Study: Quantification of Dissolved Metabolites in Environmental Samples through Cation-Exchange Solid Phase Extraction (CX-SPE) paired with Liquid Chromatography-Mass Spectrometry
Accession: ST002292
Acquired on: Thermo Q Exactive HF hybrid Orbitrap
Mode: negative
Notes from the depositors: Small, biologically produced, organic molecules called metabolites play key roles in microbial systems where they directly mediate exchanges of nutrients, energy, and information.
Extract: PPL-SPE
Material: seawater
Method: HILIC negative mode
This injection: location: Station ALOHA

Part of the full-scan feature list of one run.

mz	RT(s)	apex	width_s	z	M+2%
164.065	377	4.4e4	13	-	-
241.907	377	4.3e4	12	-	-
132.020	377	4.2e4	13	-	-
115.050	377	3.9e4	28	-	-
131.043	377	3.9e4	9	-	-
124.039	378	3.9e4	8	-	-
149.083	379	4.8e4	25	-	-
228.070	379	4.0e4	15	-	-
137.046	380	6.7e4	24	-	-
109.051	380	5.8e4	26	-	-
169.025	380	4.1e4	19	-	-
270.099	380	4.0e4	12	-	-
97.003	380	3.7e4	8	-	-
140.985	381	5.0e4	75	-	-
121.059	381	4.0e4	16	-	-
285.271	382	4.0e4	46	-	-
207.050	382	3.9e4	17	-	-
222.970	382	3.7e4	18	-	-
114.935	383	2.9e5	7	-	-
167.053	383	1.2e5	25	-	-
61.003	383	9.5e4	15	-	-
238.128	383	6.6e4	148	-	-
101.035	383	5.2e4	41	-	-
196.065	385	9.0e4	29	-	-
192.933	386	7.9e4	18	-	-
190.935	386	7.5e4	18	-	-
223.073	387	4.8e4	22	-	-
503.208	387	3.7e4	27	-	-
328.156	387	3.6e4	52	-	-
209.082	388	3.6e4	19	-	-
61.017	388	2.0e5	8	-	-
61.027	388	6.3e4	25	-	-
179.057	391	5.3e4	14	-	-
170.082	391	4.7e4	116	-	-
311.090	392	4.0e4	21	-	-
212.019	393	4.5e4	9	-	-
94.963	393	4.0e4	12	-	-
313.130	393	3.8e4	33	-	-
157.011	394	4.2e4	34	-	-
325.130	396	3.8e4	37	-	-
127.076	396	3.8e4	58	-	-
420.171	397	6.2e4	65	-	-
146.985	397	5.0e4	23	-	-
182.058	397	4.6e4	9	-	-
82.960	399	3.9e4	20	-	-
162.078	401	1.2e5	8	-	-
79.029	401	6.5e4	9	-	-
227.105	401	5.0e4	7	-	-
94.040	401	5.0e4	5	-	-
137.046	401	4.7e4	12	-	-
229.084	401	4.4e4	4	-	-
131.043	401	4.1e4	16	-	-
61.010	401	4.0e4	7	-	-
115.029	401	3.9e4	7	-	-
187.073	401	3.9e4	11	-	-
147.056	401	3.9e4	7	-	-
263.114	402	4.1e4	16	-	-
119.034	403	1.1e5	46	-	-
140.046	403	4.6e4	12	-	-
180.078	403	3.8e4	16	-	-
256.087	405	1.5e5	276	-	-
203.064	405	4.4e4	23	-	-
409.151	405	4.2e4	21	-	-
275.078	405	3.9e4	27	-	-
136.936	405	3.8e4	24	-	-
212.016	405	4.4e4	12	-	-
381.120	405	4.0e4	13	-	-
259.083	407	6.2e4	30	-	-
94.997	407	5.3e4	49	-	-
108.019	408	1.6e5	5	-	-
76.987	408	6.6e4	13	-	-
76.003	408	4.8e4	10	-	-
254.104	408	4.1e4	10	-	-
90.009	409	2.6e5	7	-	-
93.008	409	2.1e5	4	-	-
89.013	409	1.6e5	4	-	-
116.024	409	1.3e5	10	-	-
119.061	409	1.1e5	7	-	-
174.078	409	9.6e4	8	-	-
135.030	409	6.4e4	19	-	-
227.437	409	6.0e4	25	-	-
178.062	409	5.2e4	10	-	-
195.066	409	4.3e4	37	-	-
171.102	409	4.3e4	81	-	-
121.059	409	4.1e4	15	-	-
255.088	410	4.1e4	67	-	-
218.105	410	4.0e4	7	-	-
381.157	410	3.9e4	39	-	-
329.125	410	3.9e4	18	-	-
371.220	411	8.2e4	18	-	-
313.094	411	4.9e4	18	-	-
383.136	411	4.6e4	26	-	-
312.173	411	4.3e4	8	-	-
157.086	411	4.1e4	82	-	-
191.064	411	4.1e4	14	-	-
365.125	411	4.1e4	14	-	-
185.105	412	8.3e4	6	-	-
61.027	412	5.7e4	5	-	-
204.072	412	5.7e4	22	-	-
309.110	412	4.6e4	48	-	-
182.058	412	4.2e4	17	-	-
245.067	412	3.9e4	22	-	-
339.146	412	3.7e4	29	-	-
197.063	413	5.7e4	6	-	-
326.188	413	4.3e4	20	-	-
341.125	416	4.8e4	89	-	-
61.010	416	4.6e4	15	-	-
167.053	417	1.3e5	33	-	-
113.060	417	6.0e4	37	-	-
471.944	417	5.4e4	52	-	-
369.120	417	5.1e4	31	-	-
212.134	417	4.6e4	8	-	-
560.877	417	3.8e4	10	-	-
225.077	418	6.6e4	9	-	-
421.170	418	3.7e4	8	-	-
109.941	419	4.4e4	31	-	-
204.053	419	4.3e4	12	-	-
144.066	420	7.8e4	26	-	-
61.004	421	5.0e4	11	-	-
285.271	421	3.9e4	7	-	-
212.017	421	5.8e4	37	-	-
94.963	421	5.4e4	30	-	-
166.014	421	4.1e4	131	-	-
145.983	421	3.7e4	52	-	-
186.078	422	2.8e5	4	-	-
162.067	422	2.6e5	5	-	-
146.072	422	2.5e5	5	-	-
172.062	422	2.4e5	4	-	-
189.078	422	2.2e5	5	-	-
90.009	422	2.2e5	5	-	-
149.046	422	2.1e5	5	-	-
202.073	422	2.1e5	5	-	-
177.078	422	2.0e5	5	-	-
144.056	422	2.0e5	6	-	-
119.024	422	1.9e5	4	-	-
133.040	422	1.7e5	4	-	-
200.094	422	1.7e5	4	-	-
121.040	422	1.6e5	5	-	-
216.089	422	1.6e5	4	-	-
161.046	422	1.5e5	5	-	-
185.083	422	1.4e5	4	-	-
225.090	422	1.4e5	5	-	-
161.083	422	1.3e5	4	-	-
162.078	422	1.3e5	6	-	-
160.051	422	1.2e5	5	-	-
178.062	422	1.2e5	4	-	-
89.013	422	1.2e5	6	-	-
174.078	422	1.2e5	5	-	-
191.094	422	1.1e5	4	-	-
174.067	422	1.0e5	5	-	-
135.056	422	1.0e5	6	-	-
204.089	422	1.0e5	6	-	-
158.072	422	9.5e4	6	-	-
232.084	422	9.4e4	7	-	-
228.089	422	9.0e4	5	-	-
156.056	422	8.9e4	5	-	-
239.105	422	8.6e4	5	-	-
188.094	422	8.4e4	6	-	-
188.058	422	7.8e4	8	-	-
223.074	422	7.5e4	8	-	-
203.093	422	7.4e4	11	-	-
243.100	422	7.4e4	15	-	-
115.029	422	7.0e4	12	-	-
227.105	422	7.0e4	5	-	-
211.074	422	6.1e4	13	-	-
205.073	422	6.1e4	6	-	-
246.100	422	6.0e4	8	-	-
155.035	422	6.0e4	4	-	-
229.084	422	5.9e4	12	-	-
158.035	422	5.8e4	10	-	-
180.077	422	5.7e4	13	-	-
154.062	422	5.0e4	16	-	-
230.068	422	4.6e4	40	-	-
297.099	422	4.3e4	23	-	-
149.035	422	4.2e4	8	-	-
326.188	422	4.1e4	18	-	-
173.083	423	2.9e5	5	-	-
108.019	423	2.7e5	4	-	-
179.057	423	2.3e5	4	-	-
108.056	423	2.2e5	6	-	-
198.078	423	1.9e5	5	-	-
160.062	423	1.9e5	5	-	-
134.071	423	1.8e5	5	-	-
97.040	423	1.7e5	5	-	-
61.002	423	1.6e5	11	-	-
151.062	423	1.4e5	14	-	-
164.082	423	1.2e5	5	-	-
210.078	423	1.2e5	6	-	-
84.019	423	1.1e5	8	-	-
110.043	423	1.0e5	6	-	-
94.040	423	1.0e5	5	-	-
112.040	423	1.0e5	5	-	-
193.073	423	9.5e4	6	-	-
149.083	423	9.0e4	7	-	-
192.089	423	8.6e4	9	-	-
137.046	423	7.4e4	13	-	-
184.109	423	7.1e4	28	-	-
126.066	423	7.0e4	7	-	-
119.048	423	6.7e4	10	-	-
244.084	423	5.5e4	10	-	-
